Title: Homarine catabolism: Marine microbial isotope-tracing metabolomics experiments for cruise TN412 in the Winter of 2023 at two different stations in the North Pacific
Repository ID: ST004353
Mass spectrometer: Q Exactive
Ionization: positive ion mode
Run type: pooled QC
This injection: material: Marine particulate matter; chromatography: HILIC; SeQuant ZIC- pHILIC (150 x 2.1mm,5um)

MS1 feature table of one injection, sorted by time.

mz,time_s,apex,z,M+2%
161.063,603,1.5e5,-,-
455.866,603,3.2e4,-,-
112.051,603,2.9e4,-,-
156.991,603,2.3e4,-,-
368.098,604,4.7e4,-,-
261.121,604,4.9e4,-,-
91.042,604,3.6e4,-,-
313.996,604,3.6e4,-,-
338.056,604,3.2e4,-,-
89.060,604,2.5e4,-,-
167.154,604,2.4e4,-,-
315.158,605,5.2e4,-,-
143.040,605,4.6e4,-,-
439.892,605,3.7e4,-,-
97.077,605,3.1e4,-,-
180.102,605,2.4e4,-,-
166.975,606,3.2e4,-,-
89.108,607,5.8e4,-,-
144.079,607,4.1e4,-,-
423.183,607,4.1e4,-,-
228.123,607,2.7e4,-,-
294.952,608,1.0e5,-,-
236.073,608,7.0e4,-,-
209.069,608,5.6e4,-,-
140.107,608,3.8e4,-,-
169.122,608,3.0e4,-,-
226.074,608,2.9e4,-,-
282.030,608,2.5e4,-,-
272.134,609,7.5e4,-,-
193.095,609,6.9e4,-,-
160.901,609,6.8e4,-,-
136.062,609,3.9e4,-,-
198.124,609,2.8e4,-,-
96.958,609,2.8e4,-,-
293.063,610,1.5e5,-,-
255.107,610,5.0e4,-,-
392.288,610,4.1e4,-,-
94.930,610,2.7e4,-,-
355.055,610,2.4e4,-,-
128.954,611,2.0e5,-,-
133.099,611,1.6e5,-,-
144.928,611,1.5e5,-,-
286.120,611,8.4e4,-,-
62.982,611,8.3e4,-,-
134.109,611,8.2e4,-,-
78.956,611,5.8e4,-,-
138.974,611,4.7e4,-,-
488.177,611,4.4e4,-,-
163.039,611,3.5e4,-,-
226.180,611,3.3e4,-,-
226.053,611,3.1e4,-,-
357.099,611,3.1e4,-,-
135.102,611,3.0e4,-,-
230.248,611,2.7e4,-,-
151.042,612,7.3e4,-,-
212.033,612,5.0e4,-,-
291.069,612,3.7e4,-,-
341.104,613,8.4e4,-,-
310.926,613,6.7e4,-,-
189.123,613,5.8e4,-,-
245.186,613,5.1e4,-,-
351.959,613,3.6e4,-,-
162.929,613,2.8e4,-,-
178.986,613,2.6e4,-,-
183.102,613,2.4e4,-,-
123.041,614,1.3e5,-,-
354.099,614,7.2e4,-,-
399.109,614,6.9e4,-,-
252.048,614,5.4e4,-,-
219.027,614,4.8e4,-,-
215.050,614,4.3e4,-,-
238.111,614,3.3e4,-,-
123.056,614,2.7e4,-,-
170.027,614,2.5e4,-,-
338.056,614,2.4e4,-,-
261.145,614,2.3e4,-,-
97.992,615,2.2e5,-,-
139.018,615,1.8e5,-,-
353.936,615,8.0e4,-,-
116.002,615,2.7e4,-,-
445.165,616,6.1e4,-,-
127.050,616,3.8e4,-,-
112.051,616,3.0e4,-,-
187.108,616,2.6e4,-,-
89.060,616,2.5e4,-,-
119.050,617,4.6e4,-,-
355.934,617,3.5e4,-,-
118.050,617,3.1e4,-,-
165.055,618,9.1e4,-,-
257.153,618,7.6e4,-,-
123.044,618,7.0e4,-,-
148.043,618,5.4e4,-,-
89.035,618,4.9e4,-,-
172.097,618,4.3e4,-,-
396.395,618,2.8e4,-,-
181.109,618,2.5e4,-,-
256.082,618,2.4e4,-,-
100.040,618,8.0e4,-,-
123.067,618,2.9e4,-,-
126.092,618,2.9e4,-,-
136.076,619,1.3e5,-,-
292.036,619,8.7e4,-,-
98.919,619,3.9e4,-,-
228.232,619,3.8e4,-,-
492.324,619,3.3e4,-,-
184.074,619,2.8e4,-,-
213.123,619,2.8e4,-,-
80.948,620,1.5e5,-,-
188.092,620,9.9e4,-,-
96.922,620,9.9e4,-,-
308.010,620,5.4e4,-,-
141.114,620,2.5e4,-,-
176.128,621,8.0e4,-,-
268.079,621,5.0e4,-,-
284.053,621,2.5e4,-,-
233.124,622,6.5e4,-,-
131.070,622,3.7e4,-,-
355.368,623,3.5e4,-,-
247.094,623,3.0e4,-,-
260.113,623,3.0e4,-,-
171.138,623,2.6e4,-,-
168.052,624,1.2e5,-,-
200.981,624,1.1e5,-,-
81.045,624,1.0e5,-,-
216.955,624,5.6e4,-,-
294.033,624,5.0e4,-,-
250.129,624,4.6e4,-,-
134.642,624,3.4e4,-,-
128.057,625,1.1e5,-,-
95.050,625,9.3e4,-,-
162.076,625,8.5e4,-,-
244.118,625,8.3e4,-,-
193.090,625,8.0e4,-,-
732.000,625,3.4e4,-,-
90.092,626,2.3e5,-,-
60.064,626,2.2e5,-,-
116.071,626,1.9e5,-,-
119.090,626,1.7e5,-,-
101.108,626,1.6e5,-,-
113.108,626,1.5e5,-,-
117.066,626,1.4e5,-,-
112.087,626,1.3e5,3,-
274.274,626,1.2e5,-,-
178.123,626,1.2e5,-,-
88.113,626,1.2e5,-,-
103.087,626,1.1e5,-,-
114.128,626,1.0e5,-,-
143.082,626,9.4e4,-,-
82.946,626,8.2e4,-,-
113.071,626,7.4e4,-,-
290.269,626,7.1e4,-,-
138.056,626,6.9e4,-,-
112.896,626,6.1e4,-,-
152.047,626,5.6e4,-,-
131.118,626,4.7e4,-,-
170.093,626,4.5e4,-,-
153.139,626,4.3e4,-,-
716.026,626,4.3e4,-,-
109.076,626,4.2e4,-,-
163.076,626,3.6e4,-,-
183.161,626,3.5e4,-,-
120.024,626,3.5e4,-,-
199.181,626,3.2e4,-,-
227.297,626,2.7e4,-,-
112.062,627,8.6e4,-,-
110.072,627,5.8e4,-,-
97.040,627,4.5e4,-,-
96.056,627,4.1e4,-,-
733.996,627,4.0e4,-,-
61.011,627,3.2e4,-,-
135.455,627,3.1e4,-,-
147.076,627,3.1e4,-,-
226.180,627,3.0e4,-,-
714.030,627,2.9e4,-,-
63.027,628,2.3e5,-,-
271.129,628,2.0e5,-,-
138.058,628,8.4e4,-,-
96.045,628,5.5e4,-,-
720.019,628,5.4e4,-,-
73.029,628,4.7e4,-,-
144.066,628,4.6e4,-,-
256.166,628,4.5e4,-,-
97.017,628,3.7e4,-,-
722.016,628,3.0e4,-,-
160.133,629,1.9e5,-,-
174.113,629,1.0e5,-,-
191.074,629,7.1e4,-,-
206.139,629,6.2e4,-,-
95.019,629,3.7e4,-,-
236.113,629,3.2e4,-,-
161.100,629,2.9e4,-,-
223.064,629,6.3e4,-,-
163.039,629,4.5e4,-,-
62.019,629,3.0e4,-,-
163.093,630,1.9e5,-,-
151.083,630,1.0e5,-,-
149.082,630,5.5e4,-,-
166.103,630,4.0e4,-,-
120.066,630,2.8e4,-,-
150.079,630,2.7e4,-,-
